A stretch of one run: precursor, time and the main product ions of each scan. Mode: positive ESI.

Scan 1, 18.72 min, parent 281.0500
137.1400 / 0.08
148.9436 / 0.05
150.1744 / 0.36
151.0459 / 0.06
155.1054 / 0.12
156.1608 / 0.06
164.9181 / 0.09
166.9135 / 0.05
169.0132 / 0.12
170.2025 / 0.04
178.2090 / 0.07
181.1718 / 0.17
192.9771 / 0.07
205.1141 / 0.32
206.0987 / 0.74
207.1123 / 1.00
221.1129 / 0.10
223.1630 / 0.05
225.1147 / 0.08
235.0848 / 0.17
245.0290 / 0.15
253.1725 / 0.06
262.2660 / 0.10
263.2167 / 0.60
264.1260 / 0.11
265.1564 / 0.10
267.0184 / 0.22
269.1760 / 0.06

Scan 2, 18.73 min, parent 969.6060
245.0938 / 0.09
281.2471 / 0.05
311.2578 / 0.19
401.2083 / 0.20
611.4061 / 1.00
612.4105 / 0.16

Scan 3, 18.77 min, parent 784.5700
184.0638 / 1.00
185.0356 / 0.24
186.1012 / 0.10

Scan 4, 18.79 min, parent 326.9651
81.0866 / 0.09
95.0184 / 0.07
109.0371 / 0.10
119.0681 / 0.16
133.1423 / 1.00
135.0737 / 0.11
157.0210 / 0.08
163.0833 / 0.07
175.0564 / 0.09
194.2188 / 0.11
215.0999 / 0.29
221.0076 / 0.29
227.1837 / 0.10
235.2450 / 0.07
237.2997 / 0.09
239.2831 / 0.18
250.9841 / 0.50
253.1712 / 0.18
259.1607 / 0.30
266.2056 / 0.27
267.1072 / 0.39
268.1442 / 0.19
269.3004 / 0.22
285.2827 / 0.20
294.9880 / 0.07
308.2980 / 0.15
309.3680 / 0.95
310.2820 / 0.18

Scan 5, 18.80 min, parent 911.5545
189.0310 / 0.11
241.0624 / 0.05
245.0936 / 0.32
281.2472 / 0.10
301.1562 / 0.04
311.2580 / 0.37
401.2085 / 0.45
611.4064 / 1.00

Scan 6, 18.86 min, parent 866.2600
280.9774 / 0.05
340.9418 / 0.05
355.0229 / 0.50
356.0277 / 0.23
357.0109 / 0.37
371.1469 / 0.11
372.0442 / 0.06
373.0001 / 0.08
428.9783 / 0.10
430.0497 / 0.08
430.9964 / 0.07
445.1017 / 0.10
446.1426 / 0.06
447.1392 / 0.12
503.0545 / 0.11
504.0513 / 0.09
505.0276 / 0.15
521.0703 / 0.06
577.0344 / 0.05
578.1166 / 0.05
579.0356 / 0.15
780.5823 / 0.39
781.5061 / 0.28
801.0787 / 0.04
815.2307 / 0.04
816.2799 / 0.27
817.1578 / 1.00
831.1364 / 0.36

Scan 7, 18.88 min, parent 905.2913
486.2065 / 0.38
546.4858 / 0.34
577.1406 / 0.33
608.9667 / 0.30
648.4338 / 0.42
667.3723 / 0.35
683.0284 / 0.68
742.8934 / 0.45
751.7480 / 0.42
761.6431 / 0.33
765.1218 / 0.60
780.6450 / 0.74
817.1140 / 1.00
820.0912 / 0.56
825.4852 / 0.77
831.6034 / 0.31
845.4594 / 0.32
846.5372 / 0.98
848.3546 / 0.40
853.4739 / 0.56
855.5096 / 0.37
868.4600 / 0.57
869.7910 / 0.40
876.4624 / 0.34
879.5652 / 0.35
887.4930 / 0.60
888.6704 / 0.62
892.4000 / 0.63

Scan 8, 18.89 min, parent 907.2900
282.0218 / 0.13
374.2528 / 0.12
494.4046 / 0.13
502.4329 / 0.14
504.3851 / 0.56
505.4107 / 0.39
527.6165 / 0.17
575.5178 / 0.29
598.4035 / 0.14
602.4659 / 0.11
606.7916 / 0.18
624.3017 / 0.55
629.8157 / 0.14
649.2611 / 0.20
780.6533 / 0.48
781.7303 / 0.20
785.7822 / 0.17
788.8668 / 0.15
795.6924 / 0.28
819.0389 / 0.14
821.6444 / 0.18
839.7712 / 0.17
846.7809 / 0.68
847.5938 / 1.00
848.3955 / 0.44
851.7166 / 0.28
875.5825 / 0.19
889.9804 / 0.24

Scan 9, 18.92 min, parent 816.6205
478.3969 / 0.13
502.3165 / 0.19
675.4451 / 0.06
757.6669 / 0.10
758.5881 / 1.00
780.5976 / 0.13
781.7499 / 0.07
799.6309 / 0.06
816.6246 / 0.13

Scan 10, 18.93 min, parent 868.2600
283.0545 / 0.05
355.1514 / 0.19
356.1016 / 0.21
357.0726 / 0.34
358.0929 / 0.16
359.1684 / 0.10
371.1827 / 0.06
372.1941 / 0.05
373.1440 / 0.09
431.0754 / 0.05
447.0690 / 0.07
448.0977 / 0.05
449.2314 / 0.05
505.1872 / 0.10
506.0718 / 0.07
507.1022 / 0.09
521.3005 / 0.05
577.8445 / 0.05
579.1482 / 0.07
580.1886 / 0.05
581.1454 / 0.07
782.5875 / 0.10
783.7070 / 0.05
803.0396 / 0.05
817.4133 / 0.07
818.4799 / 0.29
819.2078 / 1.00
833.3140 / 0.31

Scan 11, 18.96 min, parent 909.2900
287.0119 / 0.14
312.3576 / 0.12
504.4962 / 0.41
607.2855 / 0.10
609.5665 / 0.09
625.4747 / 0.09
626.2213 / 0.22
627.3442 / 0.42
645.9741 / 0.09
719.0101 / 0.12
727.4934 / 0.12
780.6561 / 0.66
781.5131 / 1.00
797.3245 / 0.09
833.7537 / 0.10
841.0070 / 0.12
848.6693 / 0.10
849.6673 / 0.21
850.5817 / 0.32
852.4074 / 0.10
858.1886 / 0.10
867.0188 / 0.09
871.8811 / 0.09
872.5050 / 0.18
873.4911 / 0.23
890.5258 / 0.10
891.7427 / 0.12
892.5348 / 0.10

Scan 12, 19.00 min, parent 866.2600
280.9921 / 0.05
282.0169 / 0.05
342.1063 / 0.05
343.1155 / 0.05
355.0141 / 0.35
356.1616 / 0.18
357.0928 / 0.22
372.2785 / 0.07
429.0861 / 0.11
430.2142 / 0.07
431.1416 / 0.10
444.9751 / 0.06
446.1649 / 0.04
447.0858 / 0.14
503.3148 / 0.08
504.1056 / 0.07
505.0925 / 0.09
576.8500 / 0.04
578.4520 / 0.04
579.1701 / 0.06
780.5292 / 0.25
781.6227 / 0.54
801.1816 / 0.04
806.5961 / 0.13
807.7203 / 0.15
815.3094 / 0.07
817.1571 / 1.00
831.1863 / 0.26

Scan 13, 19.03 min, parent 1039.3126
558.0113 / 0.24
658.4025 / 0.24
672.3524 / 0.19
727.6760 / 0.75
758.5922 / 0.26
759.9382 / 0.18
780.5704 / 0.48
781.6115 / 0.18
806.6158 / 0.79
839.5467 / 0.16
864.6244 / 0.17
866.7008 / 0.17
885.4590 / 0.19
916.7309 / 0.37
922.3864 / 0.38
923.4025 / 0.89
924.3735 / 0.89
955.5244 / 0.55
972.2587 / 0.20
979.8770 / 0.25
980.5437 / 0.58
982.4261 / 0.53
983.7000 / 0.28
1003.5614 / 1.00
1004.5063 / 0.61
1010.2150 / 0.19
1011.1682 / 0.20
1022.1221 / 0.28

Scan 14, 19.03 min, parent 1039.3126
727.6934 / 0.29
739.5480 / 0.19
780.5891 / 0.24
806.7740 / 0.30
807.7275 / 0.24
830.6855 / 0.16
862.9179 / 0.28
867.5962 / 0.25
881.6481 / 0.25
920.5466 / 0.22
922.5219 / 0.22
923.3897 / 0.35
951.0461 / 0.14
953.5311 / 0.25
954.4374 / 0.30
978.6909 / 0.34
979.5947 / 0.55
980.5237 / 0.86
981.6442 / 0.26
986.8771 / 0.15
996.3517 / 0.15
1002.2577 / 0.12
1002.8914 / 0.19
1003.7513 / 1.00
1007.7980 / 0.12
1017.3497 / 0.15
1020.8635 / 0.56
1021.8574 / 0.17

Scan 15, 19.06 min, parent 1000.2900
147.0650 / 0.08
149.0441 / 0.26
207.0317 / 0.15
221.0847 / 0.14
223.0650 / 0.11
225.0450 / 0.13
266.9993 / 0.30
281.0508 / 0.60
282.0501 / 0.20
283.0496 / 0.13
285.0090 / 0.33
286.0092 / 0.09
287.0033 / 0.07
299.0603 / 0.19
301.0606 / 0.07
341.0171 / 0.73
342.0180 / 0.31
343.0143 / 0.26
355.0694 / 1.00
356.0698 / 0.42
357.0662 / 0.37
359.0285 / 0.22
360.0294 / 0.11
361.0249 / 0.13
429.0892 / 0.12
464.9422 / 0.06
772.6296 / 0.06
909.0180 / 0.06

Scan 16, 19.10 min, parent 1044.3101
504.2043 / 0.04
615.2016 / 0.09
725.5074 / 0.05
761.5085 / 0.05
806.5424 / 0.16
807.6971 / 0.08
808.5269 / 0.06
856.5082 / 0.19
882.4457 / 0.04
888.6177 / 0.07
891.6942 / 0.04
904.3651 / 0.09
905.0120 / 0.06
916.4509 / 0.07
926.4662 / 0.07
928.5137 / 0.06
932.4630 / 0.09
943.5645 / 0.09
966.2273 / 0.04
984.4193 / 0.04
993.0936 / 1.00
998.8715 / 0.05
1000.2263 / 0.11
1005.9680 / 0.06
1008.8306 / 0.24
1027.1914 / 0.14
1028.1276 / 0.06
1028.9119 / 0.05

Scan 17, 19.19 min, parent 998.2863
147.0656 / 0.12
149.0446 / 0.15
207.0326 / 0.08
221.0840 / 0.06
223.0639 / 0.10
225.0432 / 0.10
266.9987 / 0.30
281.0510 / 0.46
285.0096 / 0.31
299.0612 / 0.16
326.9642 / 0.04
341.0175 / 0.69
355.0699 / 1.00
359.0281 / 0.26
371.0996 / 0.05
415.0383 / 0.07
429.0882 / 0.12

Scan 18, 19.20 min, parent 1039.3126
496.9350 / 0.25
712.5270 / 0.36
743.4947 / 0.37
759.3040 / 0.55
781.7629 / 0.30
807.6647 / 0.41
812.6985 / 0.43
822.7162 / 0.26
874.8729 / 0.31
894.4522 / 0.25
906.5668 / 0.29
921.6432 / 0.55
922.7037 / 0.29
923.6329 / 0.57
934.7051 / 0.31
935.4650 / 0.42
951.3537 / 0.21
953.6400 / 1.00
954.6507 / 0.71
979.5168 / 0.43
980.5588 / 0.75
982.1124 / 0.62
987.0480 / 0.22
1002.6677 / 0.60
1003.6438 / 0.71
1004.5002 / 0.24
1008.9893 / 0.26
1021.7914 / 0.75

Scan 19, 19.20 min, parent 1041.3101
253.1693 / 0.41
717.7847 / 0.43
723.2176 / 0.13
743.1669 / 0.40
756.7967 / 0.31
781.7779 / 0.20
803.3886 / 0.35
806.5425 / 0.11
813.3779 / 0.36
830.4653 / 0.52
853.6432 / 0.28
854.6954 / 0.17
899.4894 / 1.00
903.1667 / 0.12
909.9504 / 0.17
920.6924 / 0.68
922.7799 / 0.40
925.3885 / 0.78
926.3818 / 0.50
956.5499 / 0.25
968.9412 / 0.19
977.8427 / 0.14
981.6447 / 0.14
982.6690 / 0.26
992.5536 / 0.16
1013.5934 / 0.32
1022.7201 / 0.48
1025.1182 / 0.26

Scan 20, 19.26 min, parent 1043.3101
312.2511 / 0.32
629.6163 / 0.23
648.5897 / 0.32
739.3874 / 0.80
797.4592 / 0.39
806.7042 / 0.22
813.6255 / 0.32
828.3682 / 0.25
851.2759 / 0.32
855.5988 / 0.45
876.7786 / 0.23
883.7970 / 0.54
894.5737 / 0.27
900.5178 / 0.41
911.5952 / 0.45
925.4731 / 0.64
927.6075 / 0.74
940.8641 / 0.29
952.9578 / 0.23
958.2659 / 0.96
961.7633 / 0.22
967.4732 / 0.24
982.7382 / 0.41
987.1974 / 0.39
993.4857 / 0.24
1007.3565 / 0.95
1024.6277 / 0.80
1025.9329 / 1.00

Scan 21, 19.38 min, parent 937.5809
313.1213 / 0.03
369.1826 / 0.08
391.2249 / 0.04
557.2056 / 0.10
579.3806 / 1.00
580.3853 / 0.19
613.2681 / 0.38
614.2726 / 0.07
669.3309 / 0.40
670.3353 / 0.09
823.4633 / 0.06
879.5302 / 0.08

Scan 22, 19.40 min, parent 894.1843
756.9879 / 0.09
808.6038 / 0.07
837.3968 / 0.04
845.0627 / 0.36
859.0545 / 1.00
861.0582 / 0.14
875.8282 / 0.03
877.0736 / 0.49

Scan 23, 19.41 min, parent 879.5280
181.0262 / 0.08
313.1200 / 0.15
369.1827 / 0.25
391.2245 / 0.19
523.3188 / 0.03
557.2072 / 0.25
558.2095 / 0.03
579.3813 / 1.00
580.3848 / 0.19
613.2690 / 0.54
614.2731 / 0.10
669.3316 / 0.30
670.3369 / 0.06

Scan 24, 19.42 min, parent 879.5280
579.4116 / 1.00
613.2555 / 0.09
669.3209 / 0.25
823.4505 / 0.25

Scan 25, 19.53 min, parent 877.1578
91.0994 / 0.18
119.9607 / 0.18
146.9810 / 0.24
184.0731 / 1.00
275.9688 / 0.40
294.7574 / 0.19
403.0724 / 0.17
522.4019 / 0.19
528.3446 / 0.36
731.0236 / 0.18
788.8826 / 0.47

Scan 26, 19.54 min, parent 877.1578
478.4327 / 0.12
479.3358 / 0.12
490.4154 / 0.15
528.3711 / 0.31
544.2190 / 0.09
588.3132 / 0.08
620.2842 / 0.09
756.9097 / 0.16
771.1406 / 0.69
787.0490 / 0.43
788.7632 / 0.15
789.6906 / 0.10
791.5720 / 0.13
792.5008 / 0.22
794.6609 / 0.14
806.6299 / 0.15
807.4722 / 0.11
816.8866 / 0.16
817.6017 / 0.21
818.5342 / 1.00
819.5565 / 0.55
832.6542 / 0.10
840.4976 / 0.53
841.5002 / 0.40
844.9385 / 0.32
858.9400 / 0.46
859.8387 / 0.52
860.8522 / 0.19

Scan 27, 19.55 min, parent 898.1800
93.0873 / 0.23
104.9961 / 0.17
146.9825 / 0.28
149.0326 / 0.19
186.1709 / 0.19
186.8958 / 0.24
224.1602 / 0.21
270.2129 / 0.24
462.3331 / 0.27
490.4176 / 0.25
635.5449 / 0.25
657.5353 / 0.51
781.5153 / 0.80
809.5359 / 0.23
840.4993 / 1.00

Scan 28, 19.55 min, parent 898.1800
628.3198 / 0.04
768.7383 / 0.03
773.1712 / 0.04
774.1061 / 0.08
775.1934 / 0.32
788.9875 / 0.09
790.1168 / 0.16
791.1244 / 0.55
838.5989 / 0.03
839.5062 / 0.22
840.6104 / 0.80
848.5140 / 0.21
849.2511 / 0.14
862.4548 / 0.06
863.2176 / 0.17
865.0372 / 0.06
879.0585 / 0.09
880.5771 / 0.49
881.2578 / 1.00

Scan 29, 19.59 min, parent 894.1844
771.0447 / 0.25
787.0064 / 0.68
808.7286 / 0.04
833.6905 / 0.05
834.6516 / 0.06
837.5254 / 0.08
838.5078 / 0.06
844.9982 / 0.13
858.6095 / 0.05
859.2173 / 0.10
861.0695 / 0.05
875.4673 / 0.10
876.4532 / 0.26
877.0876 / 1.00
877.9844 / 0.05

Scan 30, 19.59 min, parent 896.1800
772.2682 / 0.04
773.1390 / 0.25
787.5130 / 0.06
788.3715 / 0.16
789.1407 / 0.62
846.9866 / 0.18
860.5032 / 0.07
861.1753 / 0.12
863.2360 / 0.06
876.7129 / 0.04
878.4889 / 0.67
879.1962 / 1.00
879.8875 / 0.08

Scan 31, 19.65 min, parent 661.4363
493.2500 / 0.35
549.3123 / 0.99
605.3748 / 1.00
661.4379 / 0.39

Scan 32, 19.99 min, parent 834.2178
125.0003 / 0.04
146.9816 / 0.87
147.9850 / 0.04
184.0731 / 0.57
627.5368 / 0.06
628.5380 / 0.31
629.5413 / 0.07
649.5148 / 0.15
650.5192 / 1.00
651.5231 / 0.27
774.5117 / 0.17
775.5177 / 0.06

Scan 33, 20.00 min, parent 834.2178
650.5593 / 0.14
651.5540 / 0.05
773.6124 / 0.11
774.5535 / 1.00
775.5461 / 0.34
817.2203 / 0.10

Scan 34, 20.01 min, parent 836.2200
184.0312 / 0.37
478.3875 / 0.11
479.3271 / 0.05
546.3633 / 0.04
579.2647 / 0.11
580.3945 / 0.03
651.5540 / 0.07
652.5941 / 0.06
699.0668 / 0.05
713.0557 / 0.05
728.9662 / 0.15
745.2045 / 0.04
775.5304 / 0.06
776.4583 / 0.58
777.4266 / 0.15
787.1837 / 0.05
801.2941 / 0.08
802.6641 / 0.03
803.3728 / 0.08
804.4745 / 0.05
817.8368 / 0.10
819.0444 / 1.00

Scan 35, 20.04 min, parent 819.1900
146.9815 / 0.14
184.0732 / 1.00
185.0763 / 0.05
194.9814 / 0.03
234.9926 / 0.03
258.0680 / 0.03
327.0572 / 0.03
387.0102 / 0.03
461.4063 / 0.03
478.3318 / 0.07
635.5319 / 0.12
636.5186 / 0.04
657.5377 / 0.04
672.8540 / 0.05
730.2272 / 0.03
731.8729 / 0.03
759.5209 / 0.17
760.5189 / 0.05

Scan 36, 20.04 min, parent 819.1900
184.0828 / 0.11
478.4137 / 0.06
625.1252 / 0.07
635.7234 / 0.04
699.1324 / 0.12
711.1003 / 0.05
712.2352 / 0.07
713.1738 / 0.36
729.0256 / 0.18
758.5588 / 0.28
759.5377 / 1.00
760.5910 / 0.25
787.1088 / 0.11
801.3638 / 0.11

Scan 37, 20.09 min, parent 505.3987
221.1813 / 0.10
223.1546 / 0.13
252.9369 / 0.09
255.2711 / 0.11
280.9284 / 0.14
282.1223 / 0.17
283.0670 / 0.44
300.8380 / 0.11
319.9971 / 0.15
343.0207 / 0.10
401.3882 / 0.14
404.2573 / 0.08
415.1793 / 0.09
417.1111 / 0.31
418.3118 / 0.20
432.1417 / 0.10
447.4240 / 0.81
461.4377 / 0.20
474.8878 / 0.15
475.7764 / 0.08
478.3595 / 0.18
483.0745 / 0.12
486.7978 / 0.38
487.5207 / 0.94
488.3690 / 0.40
489.0307 / 0.18
491.6801 / 0.25
496.9568 / 1.00

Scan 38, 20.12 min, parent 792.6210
104.1065 / 0.08
124.9996 / 0.03
184.0730 / 1.00
264.2678 / 0.12
478.3283 / 0.15

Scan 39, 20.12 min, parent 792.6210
184.0406 / 0.31
264.1604 / 0.07
478.2836 / 0.42
479.3104 / 0.05
612.6038 / 0.28
630.6036 / 0.11
651.5327 / 0.39
663.7628 / 0.15
664.5419 / 0.10
733.6462 / 0.05
734.5369 / 1.00
756.5757 / 0.11
757.7227 / 0.05
774.5952 / 0.30

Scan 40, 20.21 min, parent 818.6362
157.0942 / 0.04
184.0732 / 1.00
211.0853 / 0.04
250.2549 / 0.06
259.8148 / 0.04
262.2525 / 0.69
264.2682 / 0.21
275.9303 / 0.04
280.2605 / 0.06
295.3449 / 0.04
467.3485 / 0.04
470.5028 / 0.04
478.3277 / 0.15
492.2169 / 0.05
504.3447 / 0.20
520.8414 / 0.05
532.5779 / 0.05
558.8491 / 0.05
669.4634 / 0.04
722.0309 / 0.05

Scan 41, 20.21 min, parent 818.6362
184.0418 / 0.07
262.2491 / 0.10
264.2426 / 0.04
478.4500 / 0.09
479.2862 / 0.03
504.4001 / 0.11
638.6026 / 0.30
640.7451 / 0.04
656.6467 / 0.09
758.5562 / 0.05
759.6399 / 0.09
760.5872 / 1.00
782.5970 / 0.05

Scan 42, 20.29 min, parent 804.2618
237.0141 / 0.19
754.5419 / 0.14
755.1698 / 1.00

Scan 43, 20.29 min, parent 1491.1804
731.5411 / 0.58
732.5341 / 0.20
745.6290 / 0.04
760.5447 / 0.80
761.5066 / 0.31
774.5629 / 0.09
775.5602 / 0.03
943.0193 / 0.07
943.6199 / 1.00
944.5355 / 0.46

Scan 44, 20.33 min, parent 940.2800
147.0656 / 0.11
149.0444 / 0.19
221.0852 / 0.13
223.0640 / 0.11
225.0412 / 0.12
237.0791 / 0.89
238.0793 / 0.20
239.0760 / 0.09
266.9985 / 0.35
281.0504 / 0.50
282.0516 / 0.14
283.0462 / 0.17
285.0104 / 0.25
299.0616 / 0.13
300.0605 / 0.08
341.0164 / 0.57
342.0168 / 0.26
343.0158 / 0.24
355.0698 / 1.00
356.0707 / 0.44
357.0677 / 0.54
359.0270 / 0.25
360.0294 / 0.15
429.0828 / 0.11
431.0903 / 0.11
577.5225 / 0.09
599.4976 / 0.10
723.4993 / 0.10

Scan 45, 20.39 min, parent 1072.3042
267.1128 / 0.03
281.1503 / 0.12
299.2779 / 0.05
327.1803 / 0.06
341.2027 / 0.16
355.1046 / 0.71
369.1610 / 0.03
371.2343 / 0.10
428.9890 / 0.33
445.1418 / 0.22
503.1889 / 0.58
576.3284 / 0.13
577.2278 / 0.23
670.6163 / 0.11
725.2753 / 0.04
1021.0511 / 0.11
1035.1775 / 0.10
1036.4786 / 0.36
1037.3397 / 1.00
1054.6221 / 0.04

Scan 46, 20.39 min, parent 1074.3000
267.0473 / 0.13
281.0201 / 0.08
329.3152 / 0.05
341.2360 / 0.07
355.2059 / 0.21
356.9030 / 0.11
371.1448 / 0.04
373.0810 / 0.03
429.1055 / 0.11
430.2076 / 0.09
446.2062 / 0.06
498.4045 / 0.23
503.0449 / 0.07
505.3602 / 0.04
578.9976 / 0.09
593.2430 / 0.04
961.8459 / 0.04
1023.1717 / 0.19
1036.6067 / 0.06
1037.9811 / 0.13
1039.2115 / 1.00

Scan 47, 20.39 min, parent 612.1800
147.0656 / 0.13
149.0448 / 0.21
151.0414 / 0.05
221.0842 / 0.45
222.0847 / 0.14
223.0807 / 0.19
239.0950 / 0.08
266.9989 / 0.21
267.9992 / 0.09
268.9960 / 0.17
281.0511 / 0.26
282.0515 / 0.12
283.0482 / 0.21
285.0095 / 0.21
286.0096 / 0.08
287.0065 / 0.15
299.0616 / 0.10
301.0589 / 0.09
326.9659 / 0.04
328.9632 / 0.04
355.0700 / 0.61
356.0704 / 0.37
357.0675 / 1.00
400.9839 / 0.07
401.9844 / 0.07
402.9823 / 0.27
417.0352 / 0.12
420.9931 / 0.05

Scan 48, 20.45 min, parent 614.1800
220.9782 / 0.03
223.1150 / 0.04
283.0466 / 0.06
355.0964 / 0.17
356.1407 / 0.28
357.1016 / 1.00
358.0649 / 0.42
359.0568 / 0.66
373.1158 / 0.05
375.1031 / 0.04
581.1605 / 0.10
597.1919 / 0.08

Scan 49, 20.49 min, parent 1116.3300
526.2438 / 0.05
599.4520 / 0.04
723.6891 / 0.10
745.5206 / 0.05
762.3899 / 0.09
782.5851 / 1.00
783.3212 / 0.08
790.4041 / 0.07
834.1529 / 0.04
860.4937 / 0.03
1000.4299 / 0.04
1034.8938 / 0.03
1056.5941 / 0.05
1057.5854 / 0.05
1058.3812 / 0.04
1074.9692 / 0.03
1098.5652 / 0.03

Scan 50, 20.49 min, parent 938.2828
99.8670 / 0.04
149.0449 / 0.10
180.8575 / 0.04
180.9587 / 0.05
210.0347 / 0.06
221.0839 / 0.10
223.0639 / 0.09
225.0431 / 0.09
235.2032 / 0.05
237.0793 / 0.66
266.9983 / 0.21
281.0513 / 0.46
285.0096 / 0.29
299.0628 / 0.13
312.1189 / 0.05
320.2211 / 0.06
341.0179 / 0.64
346.9140 / 0.05
355.0698 / 1.00
359.0277 / 0.25
429.0893 / 0.11
463.5532 / 0.05
468.2762 / 0.06
669.7681 / 0.05
903.3809 / 0.06

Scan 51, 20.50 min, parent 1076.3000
222.8840 / 0.05
281.0800 / 0.22
282.0592 / 0.11
283.0371 / 0.03
326.8097 / 0.05
356.0915 / 0.05
374.0778 / 0.11
409.0003 / 0.16
429.0894 / 0.06
498.4774 / 0.06
499.3276 / 0.31
502.6764 / 0.05
504.9576 / 0.18
520.9860 / 0.04
581.0031 / 0.07
671.4225 / 0.06
808.6875 / 0.10
897.1164 / 0.08
920.8666 / 0.10
962.5170 / 0.05
1041.0754 / 1.00
1053.7909 / 0.12

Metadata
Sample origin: Homo sapiens
Instrument: LTQ Velos ETD
Sample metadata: method: LC-MS/MS lipidomics, positive mode; material: cerebrospinal fluid; clinical group: reference population, no known metabolic disease
Project: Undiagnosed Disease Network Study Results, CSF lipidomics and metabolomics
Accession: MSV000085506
